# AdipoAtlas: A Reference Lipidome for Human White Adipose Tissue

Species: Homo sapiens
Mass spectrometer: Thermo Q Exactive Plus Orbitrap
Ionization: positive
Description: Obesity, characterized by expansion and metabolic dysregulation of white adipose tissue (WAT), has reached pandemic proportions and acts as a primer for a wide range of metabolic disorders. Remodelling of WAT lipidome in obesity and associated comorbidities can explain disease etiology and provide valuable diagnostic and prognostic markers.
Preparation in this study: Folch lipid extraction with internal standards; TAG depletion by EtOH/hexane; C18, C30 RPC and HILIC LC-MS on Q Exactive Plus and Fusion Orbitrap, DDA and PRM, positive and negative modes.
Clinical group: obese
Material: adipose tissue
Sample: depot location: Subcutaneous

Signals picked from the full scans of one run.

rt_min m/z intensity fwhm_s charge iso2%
13.40 141.000 4.5e6 11 - -
13.40 485.339 1.3e6 14 - -
13.40 220.934 9.0e5 2 - -
13.42 431.352 6.0e5 10 - -
13.44 226.951 2.8e6 13 - -
13.44 114.092 1.4e6 4 - -
13.47 159.011 1.3e6 5 - -
13.48 118.065 2.2e6 8 - -
13.49 146.980 5.1e6 159 - -
13.49 214.095 1.2e6 29 1 -
13.50 102.092 3.3e6 11 - -
13.50 114.092 1.2e6 3 - -
13.52 220.935 1.0e6 7 - -
13.52 670.467 8.2e5 10 - -
13.53 114.092 1.3e6 5 - -
13.53 125.986 9.8e5 8 - -
13.54 214.085 1.2e6 13 - -
13.55 103.956 1.5e6 22 - -
13.55 159.011 1.4e6 9 - -
13.55 105.954 6.3e5 12 - -
13.56 220.935 1.1e6 3 - -
13.56 164.013 1.0e6 126 - -
13.57 102.092 4.3e6 2 - -
13.57 447.383 2.8e6 20 1 7
13.57 489.442 1.6e6 10 1 7
13.59 141.000 4.0e6 4 - -
13.59 118.065 2.2e6 8 - -
13.59 149.023 1.8e6 3 - -
13.59 511.424 7.6e5 9 - -
13.61 226.951 2.9e6 7 - -
13.61 149.023 1.9e6 5 - -
13.61 158.154 7.4e5 56 - -
13.61 696.483 6.5e5 8 1 14
13.61 101.080 6.1e5 34 - -
13.63 288.922 1.8e6 107 - -
13.63 220.935 1.1e6 3 - -
13.63 159.030 8.8e5 11 - -
13.66 419.319 2.0e6 9 1 6
13.66 441.301 9.5e5 9 1 -
13.67 220.935 1.0e6 3 - -
13.70 220.935 1.1e6 4 - -
13.72 125.986 1.0e6 14 - -
13.72 141.000 3.9e6 2 - -
13.72 356.909 6.6e5 102 - -
13.73 118.065 2.1e6 4 - -
13.74 223.096 9.8e5 38 - -
13.77 102.092 3.2e6 11 - -
13.78 114.092 1.5e6 12 - -
13.79 159.030 8.0e5 8 - -
13.80 114.092 1.2e6 2 - -
13.81 226.951 2.9e6 26 - -
13.81 159.011 1.5e6 18 - -
13.82 141.000 3.9e6 4 - -
13.83 149.023 1.8e6 12 - -
13.83 114.092 1.3e6 4 - -
13.84 445.368 7.8e5 22 1 -
13.85 103.956 1.4e6 7 - -
13.85 105.954 7.0e5 43 - -
13.86 158.964 7.4e5 94 - -
13.87 214.095 1.2e6 7 1 -
13.89 102.092 3.3e6 12 - -
13.89 199.189 1.7e6 22 - -
13.89 114.092 1.4e6 4 - -
13.89 223.096 9.3e5 3 - -
13.90 103.956 1.6e6 5 - -
13.92 149.023 1.8e6 4 - -
13.94 125.986 8.9e5 3 - -
13.94 164.921 8.3e5 23 - -
13.95 214.084 1.3e6 17 - -
13.97 114.092 1.4e6 4 - -
13.98 118.065 2.1e6 23 - -
13.98 214.095 1.1e6 7 - -
13.99 103.956 1.6e6 39 - -
14.00 141.000 4.0e6 4 - -
14.01 149.023 1.9e6 6 - -
14.01 214.085 1.3e6 17 - -
14.04 216.923 9.3e5 80 - -
14.04 114.092 1.3e6 6 - -
14.05 236.071 7.9e5 28 1 -
14.10 214.095 1.3e6 9 1 9
14.11 395.331 1.1e6 11 - -
14.11 125.986 9.4e5 22 - -
14.12 102.092 4.0e6 10 - -
14.14 388.355 9.1e5 10 1 -
14.16 487.376 4.7e6 10 1 -
14.16 114.092 1.4e6 7 - -
14.16 503.350 1.2e6 10 - -
14.17 226.951 2.9e6 2 - -
14.17 214.084 1.2e6 20 - -
14.17 220.935 1.1e6 12 - -
14.17 100.076 6.0e6 2 - -
14.18 401.341 8.8e5 8 1 -
14.19 419.352 1.5e6 9 1 5
14.20 149.023 1.9e6 12 - -
14.23 114.092 1.3e6 2 - -
14.23 226.951 2.9e6 11 - -
14.23 220.934 1.1e6 10 - -
14.24 141.000 3.7e6 5 - -
14.24 159.011 1.5e6 16 - -
14.29 214.095 1.1e6 7 - -
14.30 118.065 2.2e6 10 - -
14.32 149.023 1.7e6 3 - -
14.33 447.383 1.2e6 11 1 7
14.35 141.000 4.4e6 10 - -
14.35 223.096 1.0e6 31 - -
14.36 159.011 1.6e6 10 - -
14.37 118.065 2.3e6 34 - -
14.37 114.092 1.4e6 4 - -
14.37 121.966 7.5e5 8 - -
14.38 102.092 3.8e6 10 - -
14.39 149.023 1.9e6 6 - -
14.39 214.095 1.2e6 20 - -
14.40 125.986 9.8e5 13 - -
14.40 158.154 7.5e5 24 - -
14.41 985.887 4.9e6 7 1 20
14.41 520.413 3.9e6 13 1 5
14.42 214.085 1.1e6 10 - -
14.43 102.092 2.7e6 2 - -
14.45 177.055 2.0e6 160 - -
14.46 159.011 1.6e6 17 - -
14.46 105.954 6.3e5 19 - -
14.48 214.084 1.3e6 13 - -
14.49 226.951 2.5e6 5 - -
14.49 462.361 1.0e6 10 1 -
14.50 102.092 3.6e6 6 - -
14.52 220.934 8.7e5 27 - -
14.52 158.964 6.4e5 22 - -
14.53 428.365 1.2e6 17 - -
14.53 171.149 7.7e5 80 - -
14.54 184.073 6.3e5 4 - -
14.55 114.092 1.4e6 14 - -
14.55 165.091 6.1e5 12 - -
14.56 102.092 2.9e6 3 - -
14.56 149.023 1.8e6 6 - -
14.56 530.454 5.7e5 8 1 -
14.58 214.084 1.3e6 10 - -
14.59 184.073 1.2e6 3 - -
14.60 159.030 8.1e5 10 1 -
14.61 698.528 2.2e6 16 - -
14.62 765.512 1.5e6 14 - -
14.63 697.525 5.8e6 14 - -
14.63 103.956 1.4e6 4 1 -
14.63 383.331 1.3e6 12 1 -
14.63 125.986 8.3e5 9 - -
14.64 121.966 6.8e5 31 - -
14.65 226.951 2.0e6 8 - -
14.65 215.089 1.4e6 48 - -
14.67 158.154 7.3e5 26 - -
14.68 102.092 3.5e6 7 - -
14.68 149.023 1.9e6 5 - -
14.68 766.516 6.1e5 13 1 -
14.68 699.532 6.1e5 13 - -
14.68 184.073 1.5e6 7 - -
14.69 214.085 1.2e6 9 - -
14.71 114.092 1.3e6 9 - -
14.72 125.986 8.8e5 5 - -
14.73 214.084 1.1e6 9 - -
14.73 105.954 5.9e5 8 - -
14.75 159.011 1.5e6 8 - -
14.75 101.079 6.0e5 13 - -
14.80 114.092 1.3e6 3 - -
14.81 184.073 2.7e6 6 1 -
14.81 791.528 3.1e6 10 1 11
14.81 678.506 7.5e5 13 - -
14.82 102.092 3.8e6 3 - -
14.82 739.514 1.5e6 9 1 11
14.83 184.073 2.6e6 7 - -
14.83 724.042 6.1e5 8 1 -
14.85 103.956 1.3e6 16 - -
14.85 159.030 8.8e5 13 - -
14.85 160.023 6.2e5 14 - -
14.86 149.023 1.9e6 7 - -
14.86 159.011 1.5e6 3 - -
14.86 214.084 1.1e6 5 - -
14.86 214.094 8.4e5 3 - -
14.87 409.310 3.6e6 10 1 4
14.87 125.986 8.4e5 4 - -
14.88 114.092 1.3e6 5 - -
14.90 102.092 4.0e6 10 - -
14.93 705.525 9.2e5 18 - -
14.94 226.951 1.6e6 8 - -
14.94 214.084 1.5e6 11 - -
14.94 214.094 1.2e6 8 1 8
14.97 118.065 2.2e6 6 - -
14.97 159.011 1.5e6 8 - -
14.98 141.000 4.5e6 10 - -
14.98 223.096 9.8e5 37 - -
14.99 184.073 1.0e6 9 - -
15.00 989.919 5.8e6 8 1 24
15.00 522.428 3.9e6 13 1 7
15.00 704.522 2.5e6 18 - -
15.00 118.065 2.3e6 8 - -
15.00 149.023 1.9e6 10 - -
15.00 530.442 1.0e6 9 1 -
15.00 171.149 7.4e5 11 - -
15.01 199.189 1.7e6 65 1 -
15.01 158.154 7.3e5 7 - -
15.01 483.647 5.8e5 40 - -
15.03 177.055 2.0e6 3 - -
15.03 159.030 9.7e5 31 1 -
